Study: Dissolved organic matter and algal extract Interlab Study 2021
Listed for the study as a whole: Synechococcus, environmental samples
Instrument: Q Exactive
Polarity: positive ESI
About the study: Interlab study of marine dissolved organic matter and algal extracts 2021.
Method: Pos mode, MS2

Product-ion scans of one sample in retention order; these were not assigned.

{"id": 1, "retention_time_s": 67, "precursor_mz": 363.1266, "peak_mz": [86.061, 126.056, 138.056, 152.071, 184.085, 185.089, 194.083, 213.087, 214.092, 217.069, 238.092, 244.105, 245.110, 256.103, 257.109, 268.106, 269.113, 270.118, 271.120, 287.121, 288.128, 294.118, 296.101, 297.105, 298.110, 303.154, 304.138, 316.123, 317.128, 329.131, 330.133, 332.154, 345.167, 347.142, 348.144, 363.126], "ab": [4, 5, 5, 6, 10, 9, 5, 6, 6, 5, 6, 9, 13, 8, 5, 7, 46, 97, 28, 8, 8, 9, 6, 30, 17, 4, 4, 13, 8, 39, 16, 9, 4, 25, 10, 100]}

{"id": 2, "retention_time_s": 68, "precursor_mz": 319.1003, "peak_mz": [58.066, 60.046, 69.035, 70.066, 72.082, 74.061, 83.050, 84.045, 84.082, 85.029, 86.097, 88.077, 97.029, 98.061, 99.045, 102.056, 109.066, 110.061, 111.045, 112.077, 126.056, 128.071, 129.055, 130.087, 144.066, 152.071, 173.093, 187.059, 217.119, 245.114, 259.131, 287.074, 301.090, 301.145, 304.128, 319.101], "ab": [3, 2, 2, 2, 2, 2, 2, 2, 1, 2, 2, 1, 2, 2, 2, 1, 1, 2, 3, 2, 1, 4, 2, 2, 1, 1, 1, 3, 1, 2, 2, 2, 2, 3, 1, 100]}

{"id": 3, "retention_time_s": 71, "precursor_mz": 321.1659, "peak_mz": [58.066, 60.046, 70.066, 74.061, 83.050, 84.046, 85.030, 86.061, 87.045, 88.077, 98.061, 99.045, 110.061, 111.045, 116.072, 124.077, 128.071, 134.061, 135.045, 144.066, 146.082, 152.071, 160.098, 162.113, 166.087, 193.098, 194.082, 230.103, 235.108, 262.128, 285.147, 289.142, 290.161, 303.160, 304.141, 321.171], "ab": [32, 26, 17, 30, 18, 30, 27, 22, 19, 18, 23, 16, 22, 18, 17, 16, 21, 21, 23, 16, 16, 26, 19, 44, 16, 20, 29, 17, 17, 22, 18, 27, 33, 37, 18, 100]}

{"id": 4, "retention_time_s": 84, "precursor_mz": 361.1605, "peak_mz": [84.045, 86.061, 102.056, 114.056, 138.056, 152.071, 180.066, 184.085, 185.093, 212.078, 213.088, 233.092, 237.088, 244.106, 245.091, 251.104, 255.098, 256.106, 257.114, 268.106, 269.114, 270.119, 286.116, 287.125, 293.114, 296.101, 297.108, 301.141, 315.120, 316.128, 317.135, 328.128, 329.132, 331.151, 346.138, 361.162], "ab": [1, 1, 1, 1, 1, 1, 1, 3, 1, 1, 2, 1, 2, 5, 1, 1, 1, 1, 1, 5, 28, 2, 1, 2, 2, 7, 3, 1, 3, 2, 1, 10, 1, 2, 6, 100]}

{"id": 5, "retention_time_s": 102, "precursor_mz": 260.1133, "peak_mz": [122.061, 124.076, 136.076, 137.071, 151.087, 152.071, 154.087, 160.098, 163.087, 164.071, 170.082, 172.943, 181.098, 182.082, 184.085, 185.092, 186.076, 190.954, 199.108, 200.092, 208.085, 211.108, 212.079, 213.087, 213.969, 214.092, 214.108, 223.108, 224.092, 224.112, 226.095, 241.119, 242.102, 244.106, 245.110, 260.113], "ab": [4, 3, 3, 2, 6, 11, 7, 4, 4, 3, 5, 4, 3, 7, 61, 19, 3, 6, 5, 4, 4, 5, 14, 32, 3, 6, 11, 17, 5, 4, 3, 5, 3, 100, 19, 22]}

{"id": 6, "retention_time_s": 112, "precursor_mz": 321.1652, "peak_mz": [58.066, 60.046, 70.066, 74.061, 82.066, 84.045, 85.029, 86.061, 98.061, 110.061, 111.045, 124.076, 126.056, 128.071, 134.060, 135.044, 138.055, 144.066, 146.082, 152.071, 160.097, 162.113, 168.066, 193.098, 194.082, 212.092, 230.102, 235.108, 253.119, 262.129, 271.129, 285.146, 289.141, 290.162, 303.157, 321.169], "ab": [18, 35, 14, 26, 17, 27, 25, 18, 21, 31, 17, 17, 26, 26, 32, 26, 18, 17, 20, 29, 25, 15, 21, 25, 42, 20, 15, 32, 22, 26, 20, 17, 25, 18, 40, 100]}

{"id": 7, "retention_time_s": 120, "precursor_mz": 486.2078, "peak_mz": [74.061, 84.046, 85.029, 86.061, 96.045, 98.060, 110.061, 111.044, 114.055, 126.055, 127.039, 128.071, 138.055, 146.082, 149.072, 152.071, 160.097, 163.087, 170.081, 200.093, 208.085, 209.093, 211.109, 221.093, 223.108, 224.112, 227.103, 241.119, 246.098, 259.130, 386.192, 450.190, 453.176, 468.200, 469.204, 486.211], "ab": [2, 3, 4, 4, 2, 2, 3, 2, 3, 5, 2, 3, 3, 3, 7, 2, 2, 14, 2, 2, 11, 3, 2, 4, 100, 7, 8, 13, 2, 17, 4, 4, 5, 41, 6, 35]}

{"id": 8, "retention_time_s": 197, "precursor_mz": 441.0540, "peak_mz": [90.056, 126.056, 138.056, 140.072, 152.072, 168.067, 180.067, 196.099, 198.078, 211.073, 223.110, 226.073, 226.096, 227.104, 237.089, 237.125, 239.105, 240.088, 241.120, 251.105, 253.120, 255.135, 258.099, 265.120, 267.136, 268.108, 271.095, 283.131, 284.135, 285.147, 286.150, 297.147, 299.126, 313.142, 314.148, 441.055], "ab": [2, 2, 2, 3, 2, 3, 2, 2, 2, 6, 6, 6, 2, 4, 4, 3, 4, 2, 4, 3, 5, 2, 4, 3, 3, 3, 4, 64, 6, 35, 3, 3, 6, 10, 4, 100]}

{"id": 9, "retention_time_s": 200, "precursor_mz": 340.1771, "peak_mz": [59.051, 70.067, 72.082, 84.082, 86.098, 87.045, 98.062, 123.082, 124.077, 136.077, 138.057, 140.072, 147.067, 168.067, 234.114, 248.093, 262.109, 276.126, 277.120, 278.105, 279.137, 280.121, 294.139, 295.131, 304.121, 305.113, 307.132, 321.110, 321.148, 322.095, 322.132, 322.168, 323.127, 323.164, 324.110, 340.178], "ab": [6, 8, 5, 6, 5, 6, 5, 6, 8, 7, 6, 7, 8, 5, 7, 5, 6, 8, 8, 6, 6, 6, 6, 9, 8, 6, 8, 5, 16, 8, 20, 8, 16, 10, 5, 100]}

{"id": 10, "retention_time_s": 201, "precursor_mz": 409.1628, "peak_mz": [70.067, 72.082, 83.051, 84.046, 84.082, 86.098, 96.046, 98.062, 110.061, 111.046, 113.061, 116.072, 120.082, 124.077, 126.056, 128.072, 136.077, 138.056, 140.072, 144.067, 168.067, 182.083, 200.094, 317.152, 345.105, 345.143, 346.131, 349.142, 363.116, 373.146, 390.169, 391.113, 391.153, 391.193, 392.138, 409.164], "ab": [19, 12, 12, 18, 12, 18, 12, 13, 12, 15, 14, 12, 20, 12, 27, 12, 19, 19, 14, 11, 12, 14, 12, 11, 11, 12, 11, 14, 13, 13, 11, 26, 38, 11, 24, 100]}

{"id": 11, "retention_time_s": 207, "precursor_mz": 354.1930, "peak_mz": [69.035, 70.067, 84.046, 84.082, 86.098, 110.062, 124.077, 136.077, 164.072, 173.097, 178.087, 203.071, 219.117, 232.099, 244.098, 246.115, 248.092, 262.110, 277.119, 290.106, 291.134, 293.152, 294.138, 308.116, 309.147, 318.100, 319.127, 335.126, 335.164, 336.111, 336.148, 336.183, 336.221, 337.103, 337.142, 354.193], "ab": [5, 7, 5, 6, 8, 5, 8, 7, 5, 6, 5, 5, 11, 6, 5, 6, 6, 7, 6, 6, 6, 6, 5, 6, 7, 6, 6, 10, 11, 15, 12, 6, 6, 6, 16, 100]}

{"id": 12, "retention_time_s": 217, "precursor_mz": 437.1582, "peak_mz": [70.067, 72.082, 83.051, 84.046, 84.082, 86.098, 110.061, 111.045, 113.025, 114.093, 120.082, 124.077, 126.056, 129.104, 136.077, 138.056, 144.067, 152.072, 161.094, 178.051, 179.036, 196.062, 206.047, 220.062, 238.073, 239.055, 359.126, 373.139, 391.152, 401.133, 418.164, 419.145, 419.192, 420.127, 420.185, 437.152], "ab": [55, 32, 37, 45, 42, 71, 34, 36, 31, 31, 67, 33, 43, 36, 70, 43, 45, 28, 35, 38, 55, 30, 39, 29, 29, 37, 29, 34, 35, 41, 33, 91, 30, 51, 29, 100]}

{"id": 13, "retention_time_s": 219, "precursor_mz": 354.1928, "peak_mz": [70.067, 72.082, 84.046, 95.051, 98.062, 109.066, 110.061, 119.087, 124.077, 136.077, 138.093, 152.072, 173.097, 177.092, 189.092, 232.098, 234.114, 262.111, 276.089, 277.121, 290.106, 291.135, 292.121, 308.116, 308.153, 309.147, 318.103, 318.137, 319.129, 335.125, 335.164, 336.111, 336.149, 336.183, 337.142, 354.194], "ab": [7, 5, 5, 5, 5, 5, 5, 5, 8, 5, 5, 7, 5, 5, 5, 6, 5, 5, 5, 5, 8, 5, 5, 6, 5, 7, 5, 5, 5, 8, 9, 11, 11, 7, 15, 100]}

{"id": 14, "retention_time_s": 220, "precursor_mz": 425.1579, "peak_mz": [69.035, 70.067, 83.051, 84.046, 84.082, 86.098, 95.051, 99.046, 101.061, 102.056, 109.066, 110.061, 111.045, 116.072, 120.082, 124.077, 126.056, 136.077, 138.056, 164.072, 168.067, 173.098, 182.083, 185.098, 201.092, 229.088, 347.126, 361.141, 362.127, 375.121, 379.154, 389.134, 393.127, 407.145, 408.136, 425.154], "ab": [29, 46, 39, 45, 30, 54, 35, 32, 39, 36, 29, 30, 33, 35, 29, 37, 36, 48, 31, 29, 34, 30, 29, 30, 33, 30, 38, 39, 47, 35, 39, 52, 35, 100, 49, 85]}

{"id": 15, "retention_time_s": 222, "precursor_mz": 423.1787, "peak_mz": [70.067, 72.082, 83.051, 84.046, 86.098, 95.050, 98.061, 99.045, 101.061, 102.056, 107.087, 109.066, 110.062, 111.045, 120.082, 124.077, 126.056, 130.087, 131.087, 136.077, 138.056, 152.072, 164.071, 182.083, 359.118, 377.131, 387.110, 387.153, 391.106, 391.151, 404.137, 405.121, 405.166, 406.115, 406.159, 423.177], "ab": [14, 16, 13, 12, 18, 9, 9, 11, 11, 9, 9, 10, 9, 12, 17, 10, 19, 11, 11, 22, 15, 11, 9, 10, 13, 12, 11, 9, 10, 11, 9, 26, 23, 10, 13, 100]}

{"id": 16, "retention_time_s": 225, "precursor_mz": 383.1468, "peak_mz": [70.067, 72.082, 84.046, 99.045, 102.056, 105.071, 111.045, 119.087, 122.010, 124.077, 136.077, 138.056, 144.067, 159.082, 189.092, 201.092, 231.102, 273.116, 276.126, 305.114, 306.100, 319.126, 320.117, 323.125, 333.109, 337.141, 338.127, 347.121, 348.112, 351.121, 364.143, 365.135, 365.175, 366.117, 366.161, 383.146], "ab": [36, 29, 38, 27, 29, 47, 26, 34, 31, 27, 29, 26, 49, 29, 28, 25, 26, 26, 25, 34, 26, 36, 38, 32, 32, 29, 33, 30, 32, 65, 33, 81, 37, 49, 33, 100]}

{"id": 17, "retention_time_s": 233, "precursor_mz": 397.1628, "peak_mz": [69.035, 70.067, 72.082, 83.051, 86.098, 95.051, 98.061, 109.066, 111.045, 124.077, 136.077, 138.092, 159.082, 173.097, 179.072, 185.097, 196.099, 201.093, 213.093, 227.108, 232.098, 287.097, 319.130, 320.117, 333.098, 333.140, 334.133, 337.142, 347.127, 361.139, 365.137, 378.117, 379.112, 379.154, 380.133, 397.163], "ab": [17, 26, 16, 22, 17, 17, 17, 16, 17, 25, 19, 16, 17, 18, 17, 17, 19, 18, 20, 16, 16, 16, 21, 18, 17, 20, 21, 21, 22, 21, 28, 21, 16, 53, 35, 100]}

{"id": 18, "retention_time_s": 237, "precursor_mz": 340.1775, "peak_mz": [70.067, 84.046, 86.098, 88.041, 95.051, 98.061, 109.066, 110.061, 119.087, 124.077, 136.077, 138.092, 145.102, 159.082, 161.098, 164.072, 173.098, 220.098, 234.114, 244.099, 261.125, 262.110, 276.127, 279.138, 290.105, 294.137, 294.173, 304.121, 307.132, 308.117, 321.147, 322.095, 322.132, 322.169, 323.126, 340.179], "ab": [21, 10, 13, 12, 14, 17, 11, 11, 12, 14, 14, 11, 10, 11, 10, 13, 10, 11, 16, 10, 11, 14, 13, 12, 13, 13, 11, 13, 18, 11, 28, 11, 34, 13, 17, 100]}

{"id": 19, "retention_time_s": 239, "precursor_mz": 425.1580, "peak_mz": [69.035, 70.067, 72.082, 83.051, 84.046, 86.098, 93.071, 95.051, 98.062, 99.045, 102.056, 109.066, 110.062, 111.045, 120.082, 121.066, 124.077, 136.077, 149.061, 173.097, 185.097, 201.092, 227.109, 343.123, 347.124, 348.112, 361.137, 362.124, 375.117, 379.152, 389.131, 393.128, 407.143, 407.186, 408.126, 425.152], "ab": [40, 67, 39, 43, 39, 46, 35, 54, 36, 34, 39, 37, 39, 39, 41, 37, 48, 70, 35, 36, 37, 35, 40, 37, 47, 38, 55, 39, 35, 45, 48, 58, 94, 41, 55, 100]}

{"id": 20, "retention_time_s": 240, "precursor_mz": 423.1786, "peak_mz": [69.035, 70.067, 72.082, 83.051, 84.046, 84.082, 86.098, 95.051, 97.066, 99.046, 102.056, 109.066, 110.062, 111.046, 116.072, 120.082, 124.077, 126.056, 136.077, 138.056, 152.072, 182.082, 213.092, 227.108, 345.146, 359.118, 360.151, 373.145, 377.131, 391.115, 391.156, 404.135, 405.128, 405.169, 406.158, 423.180], "ab": [10, 21, 12, 10, 13, 10, 20, 14, 10, 10, 12, 13, 11, 13, 11, 17, 11, 13, 22, 11, 11, 9, 12, 12, 10, 13, 10, 10, 15, 10, 20, 11, 23, 30, 17, 100]}

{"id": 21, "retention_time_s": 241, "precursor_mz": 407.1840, "peak_mz": [69.035, 70.067, 72.082, 83.051, 84.046, 86.098, 95.051, 102.056, 109.066, 110.062, 111.045, 112.077, 120.082, 124.077, 126.056, 136.077, 138.056, 164.072, 185.097, 201.093, 213.093, 315.133, 329.114, 343.122, 344.159, 347.124, 361.139, 362.167, 375.116, 375.163, 376.149, 389.136, 389.175, 390.124, 390.163, 407.186], "ab": [8, 12, 12, 9, 10, 17, 10, 8, 8, 10, 11, 15, 24, 12, 12, 9, 10, 8, 8, 7, 8, 7, 10, 11, 8, 11, 15, 8, 11, 9, 8, 24, 27, 11, 16, 100]}

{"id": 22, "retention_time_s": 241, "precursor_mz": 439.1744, "peak_mz": [70.067, 83.051, 84.046, 86.098, 95.051, 97.066, 99.045, 102.056, 109.066, 110.062, 111.046, 113.061, 120.082, 124.077, 126.056, 136.077, 137.061, 150.056, 164.072, 182.084, 196.099, 213.093, 227.109, 361.141, 362.128, 375.109, 376.143, 379.154, 389.139, 393.118, 403.152, 404.139, 407.149, 421.120, 421.165, 422.145], "ab": [62, 59, 66, 68, 62, 45, 57, 48, 55, 41, 52, 58, 43, 55, 53, 82, 42, 43, 63, 41, 45, 45, 49, 53, 49, 48, 47, 60, 54, 41, 46, 47, 52, 42, 100, 59]}

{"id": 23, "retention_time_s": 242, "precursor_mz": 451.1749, "peak_mz": [69.035, 70.067, 72.082, 83.051, 84.046, 84.082, 86.098, 95.051, 98.062, 99.045, 102.057, 109.066, 110.061, 111.045, 116.072, 120.082, 121.066, 124.077, 126.056, 136.077, 138.056, 144.067, 159.082, 164.072, 168.067, 313.112, 373.142, 387.160, 388.145, 391.156, 415.152, 416.138, 419.149, 433.120, 433.167, 434.147], "ab": [42, 58, 41, 40, 46, 34, 74, 56, 40, 44, 38, 40, 38, 42, 47, 100, 33, 40, 44, 42, 35, 46, 32, 41, 38, 31, 41, 38, 38, 33, 39, 35, 49, 39, 77, 61]}

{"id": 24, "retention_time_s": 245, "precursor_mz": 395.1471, "peak_mz": [70.067, 83.051, 84.046, 86.098, 95.051, 109.066, 124.077, 136.077, 137.061, 147.082, 152.072, 164.072, 168.067, 173.098, 199.114, 215.108, 229.087, 243.103, 271.101, 285.116, 304.123, 317.113, 331.124, 332.117, 335.124, 349.139, 350.129, 359.118, 363.121, 363.159, 376.143, 377.135, 377.174, 378.116, 378.163, 395.146], "ab": [30, 28, 26, 38, 28, 26, 39, 35, 27, 27, 28, 28, 26, 30, 27, 31, 27, 32, 29, 29, 29, 38, 42, 33, 41, 51, 28, 35, 56, 45, 40, 90, 59, 42, 47, 100]}

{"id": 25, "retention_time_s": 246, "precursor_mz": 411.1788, "peak_mz": [69.035, 70.067, 83.051, 86.098, 95.051, 109.066, 110.061, 111.045, 124.077, 125.061, 173.098, 175.077, 189.092, 201.092, 215.107, 227.108, 243.103, 259.097, 285.115, 287.096, 289.156, 333.106, 333.144, 347.118, 348.108, 365.133, 375.106, 375.159, 376.145, 379.109, 379.157, 392.132, 393.127, 393.168, 394.156, 411.180], "ab": [14, 17, 14, 13, 16, 16, 14, 15, 14, 12, 13, 12, 13, 13, 16, 13, 13, 14, 14, 14, 16, 14, 15, 20, 14, 15, 14, 14, 13, 15, 18, 17, 23, 35, 18, 100]}

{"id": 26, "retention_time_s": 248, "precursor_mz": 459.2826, "peak_mz": [70.067, 72.082, 73.066, 83.051, 84.046, 84.082, 86.098, 87.046, 89.061, 90.064, 93.071, 95.051, 98.062, 99.046, 102.056, 107.072, 109.066, 110.062, 111.045, 116.072, 121.066, 123.082, 127.040, 128.072, 130.088, 131.071, 133.087, 134.090, 136.077, 138.056, 144.067, 161.096, 177.114, 229.122, 441.171, 442.156], "ab": [4, 4, 2, 2, 3, 2, 11, 9, 100, 3, 2, 2, 2, 2, 3, 3, 2, 2, 3, 3, 2, 2, 2, 2, 4, 3, 52, 2, 2, 2, 2, 2, 10, 2, 2, 2]}

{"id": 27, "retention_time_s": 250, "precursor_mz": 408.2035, "peak_mz": [69.035, 70.066, 72.082, 83.051, 86.098, 95.051, 99.045, 109.066, 111.045, 112.077, 114.104, 120.082, 121.066, 124.077, 135.082, 136.077, 138.056, 182.023, 213.093, 239.109, 250.086, 285.118, 299.132, 331.130, 345.142, 349.142, 359.127, 363.158, 373.135, 376.149, 377.138, 389.178, 390.124, 390.161, 391.152, 408.205], "ab": [8, 8, 18, 8, 18, 7, 7, 8, 7, 7, 23, 12, 7, 10, 7, 7, 7, 14, 7, 7, 19, 7, 7, 10, 9, 9, 8, 10, 8, 9, 13, 10, 9, 14, 24, 100]}

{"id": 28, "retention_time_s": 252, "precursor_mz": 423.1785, "peak_mz": [69.035, 70.067, 83.051, 84.046, 84.082, 86.098, 95.051, 99.046, 109.066, 110.061, 111.045, 120.082, 124.077, 126.056, 136.077, 152.072, 201.092, 227.109, 300.127, 313.112, 331.126, 345.107, 345.147, 346.135, 359.115, 360.151, 363.159, 373.145, 377.128, 380.211, 391.155, 404.134, 405.127, 405.174, 406.154, 423.178], "ab": [15, 22, 23, 17, 15, 20, 18, 17, 16, 16, 18, 33, 17, 16, 23, 16, 15, 17, 17, 15, 17, 17, 18, 18, 20, 15, 16, 19, 22, 22, 35, 18, 31, 43, 29, 100]}

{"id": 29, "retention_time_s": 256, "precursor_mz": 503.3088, "peak_mz": [69.035, 70.067, 72.082, 81.035, 83.051, 84.046, 84.082, 86.098, 87.046, 89.061, 90.064, 95.051, 97.030, 97.066, 98.061, 99.046, 102.056, 107.072, 109.066, 110.062, 111.046, 116.072, 123.082, 125.061, 130.088, 131.072, 133.066, 133.087, 137.061, 138.056, 144.067, 153.056, 176.094, 177.114, 203.072, 486.195], "ab": [2, 5, 6, 2, 4, 4, 2, 12, 10, 100, 2, 4, 2, 2, 2, 2, 4, 3, 3, 2, 3, 5, 2, 2, 2, 3, 2, 49, 2, 2, 3, 2, 2, 9, 2, 3]}

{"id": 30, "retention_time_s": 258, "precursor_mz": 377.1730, "peak_mz": [60.046, 70.067, 83.051, 84.046, 86.098, 93.071, 98.061, 99.045, 109.066, 111.046, 116.072, 119.087, 121.066, 124.077, 125.061, 126.056, 146.119, 154.051, 157.103, 171.080, 185.096, 197.098, 203.105, 213.091, 231.098, 314.143, 317.150, 331.124, 332.155, 345.108, 345.147, 346.138, 359.123, 359.161, 360.150, 377.174], "ab": [8, 7, 7, 9, 20, 7, 9, 6, 7, 8, 10, 6, 6, 8, 6, 10, 9, 6, 6, 7, 9, 6, 13, 8, 7, 6, 8, 7, 8, 6, 13, 6, 11, 17, 16, 100]}

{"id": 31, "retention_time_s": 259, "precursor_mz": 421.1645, "peak_mz": [69.035, 70.067, 72.082, 83.051, 84.046, 84.082, 86.098, 95.051, 99.046, 107.087, 109.066, 111.045, 119.086, 120.082, 124.077, 125.061, 126.056, 135.082, 147.082, 152.072, 161.096, 185.098, 201.092, 269.120, 343.129, 357.141, 361.141, 371.124, 375.156, 376.142, 389.133, 403.148, 403.192, 404.131, 404.187, 421.159], "ab": [24, 35, 22, 24, 25, 23, 50, 35, 24, 21, 28, 37, 23, 33, 28, 24, 30, 23, 27, 27, 22, 21, 21, 23, 37, 22, 33, 25, 32, 21, 39, 74, 28, 31, 26, 100]}

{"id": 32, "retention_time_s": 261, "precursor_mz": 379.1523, "peak_mz": [83.051, 84.046, 86.098, 95.051, 109.066, 110.062, 119.087, 120.082, 124.077, 125.061, 136.077, 157.103, 173.097, 180.104, 199.114, 201.093, 213.093, 227.108, 255.102, 273.119, 287.134, 301.115, 315.130, 316.122, 319.129, 329.114, 333.144, 334.134, 347.126, 347.164, 360.147, 361.139, 361.179, 362.128, 362.164, 379.151], "ab": [19, 16, 30, 17, 16, 18, 17, 34, 16, 16, 17, 19, 17, 23, 16, 21, 18, 18, 17, 17, 16, 20, 19, 16, 25, 15, 20, 16, 38, 26, 17, 47, 27, 32, 25, 100]}

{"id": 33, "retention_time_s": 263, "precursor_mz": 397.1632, "peak_mz": [69.035, 70.067, 83.051, 95.051, 109.066, 111.045, 136.077, 173.097, 175.077, 185.097, 189.092, 199.114, 201.093, 213.093, 215.108, 217.087, 229.124, 231.103, 255.104, 259.097, 273.115, 274.111, 315.126, 319.127, 320.117, 333.138, 334.133, 347.126, 348.111, 351.157, 361.132, 365.139, 378.161, 379.151, 380.133, 397.161], "ab": [37, 35, 39, 38, 44, 35, 38, 43, 34, 35, 39, 35, 44, 36, 39, 35, 35, 39, 34, 39, 37, 40, 42, 42, 48, 41, 39, 38, 34, 35, 41, 76, 41, 84, 72, 100]}

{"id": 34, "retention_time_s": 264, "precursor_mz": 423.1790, "peak_mz": [69.035, 70.067, 83.051, 86.098, 93.071, 95.050, 102.056, 107.087, 109.066, 111.045, 119.087, 120.082, 124.077, 136.077, 173.098, 197.098, 213.092, 227.108, 239.109, 255.103, 271.099, 285.118, 313.114, 317.108, 331.126, 345.103, 345.146, 359.118, 360.149, 373.144, 377.127, 391.156, 405.127, 405.168, 406.154, 423.179], "ab": [19, 22, 25, 27, 16, 19, 21, 17, 20, 17, 16, 30, 19, 20, 19, 17, 19, 16, 17, 16, 17, 16, 16, 16, 20, 18, 24, 29, 17, 29, 20, 38, 28, 45, 28, 100]}

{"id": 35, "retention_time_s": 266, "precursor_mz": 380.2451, "peak_mz": [70.067, 83.051, 86.098, 109.066, 110.061, 120.082, 124.077, 136.077, 137.061, 157.135, 159.082, 163.077, 173.098, 179.072, 185.098, 196.099, 199.114, 201.092, 215.108, 227.108, 229.124, 257.120, 274.111, 289.116, 303.132, 317.107, 317.145, 321.146, 334.133, 335.117, 349.142, 362.127, 362.164, 363.117, 363.156, 380.247], "ab": [4, 4, 10, 4, 4, 6, 5, 6, 4, 5, 4, 4, 4, 4, 4, 7, 4, 4, 4, 4, 4, 4, 4, 4, 4, 4, 4, 4, 4, 4, 7, 6, 5, 4, 8, 100]}

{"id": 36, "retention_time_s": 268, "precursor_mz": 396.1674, "peak_mz": [83.051, 86.098, 109.066, 111.045, 120.082, 121.066, 124.077, 131.087, 135.082, 157.103, 159.082, 173.097, 175.076, 180.103, 185.098, 189.092, 201.093, 203.108, 211.114, 213.093, 215.108, 227.108, 229.088, 245.118, 315.127, 318.101, 318.138, 319.128, 333.139, 361.134, 364.145, 365.136, 377.178, 378.121, 378.159, 379.150], "ab": [52, 69, 65, 52, 82, 51, 53, 49, 53, 48, 51, 59, 52, 54, 56, 54, 56, 57, 51, 58, 59, 65, 53, 48, 51, 52, 49, 53, 51, 56, 57, 69, 62, 59, 100, 93]}

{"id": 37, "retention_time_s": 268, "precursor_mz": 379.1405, "peak_mz": [70.067, 83.051, 84.046, 86.098, 95.051, 96.082, 109.066, 120.082, 124.077, 136.077, 157.103, 159.082, 173.098, 185.097, 199.114, 201.092, 211.114, 213.092, 227.109, 255.104, 273.117, 274.110, 287.132, 301.116, 302.106, 315.128, 319.129, 329.114, 333.142, 334.132, 347.126, 347.164, 361.140, 361.179, 362.127, 362.165], "ab": [43, 37, 35, 55, 33, 32, 41, 37, 32, 32, 36, 36, 37, 35, 33, 34, 31, 38, 44, 38, 38, 36, 36, 39, 37, 49, 55, 39, 55, 34, 95, 56, 100, 69, 59, 47]}

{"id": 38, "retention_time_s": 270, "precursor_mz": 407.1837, "peak_mz": [70.067, 72.082, 83.051, 86.098, 95.051, 109.066, 111.045, 112.077, 120.082, 124.077, 126.056, 135.082, 136.077, 141.056, 143.087, 159.082, 183.118, 215.108, 227.108, 255.102, 301.113, 315.131, 329.111, 343.122, 347.122, 347.163, 361.133, 362.235, 363.238, 375.121, 375.159, 376.149, 389.133, 389.172, 390.160, 407.185], "ab": [24, 12, 16, 31, 14, 15, 12, 25, 29, 13, 12, 13, 13, 12, 11, 13, 13, 12, 14, 12, 12, 12, 16, 16, 13, 13, 13, 27, 16, 17, 19, 12, 28, 32, 28, 100]}

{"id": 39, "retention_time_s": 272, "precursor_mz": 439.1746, "peak_mz": [69.035, 70.067, 81.071, 83.051, 84.046, 86.098, 95.051, 102.056, 109.066, 111.045, 116.072, 121.066, 124.077, 136.077, 147.082, 151.077, 159.083, 173.098, 185.098, 213.093, 215.108, 229.088, 241.088, 243.102, 255.103, 269.121, 343.126, 361.138, 362.127, 375.155, 389.135, 393.172, 403.146, 407.145, 421.162, 422.152], "ab": [55, 69, 51, 79, 59, 67, 67, 53, 68, 53, 50, 51, 58, 77, 49, 50, 50, 50, 51, 55, 53, 56, 56, 49, 56, 56, 57, 65, 50, 52, 63, 49, 70, 67, 100, 55]}

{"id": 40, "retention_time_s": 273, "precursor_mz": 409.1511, "peak_mz": [70.067, 83.051, 86.098, 95.051, 109.066, 111.046, 119.087, 120.082, 124.077, 136.077, 157.102, 189.092, 201.092, 213.093, 215.108, 225.094, 227.109, 239.109, 243.102, 257.120, 271.099, 285.117, 303.130, 304.122, 327.126, 331.127, 332.113, 345.139, 349.139, 359.124, 363.153, 364.140, 373.133, 377.135, 391.149, 392.133], "ab": [30, 33, 62, 36, 34, 30, 30, 32, 30, 46, 32, 30, 30, 36, 39, 30, 33, 32, 34, 36, 30, 33, 33, 29, 33, 60, 35, 49, 44, 31, 48, 31, 39, 63, 100, 62]}
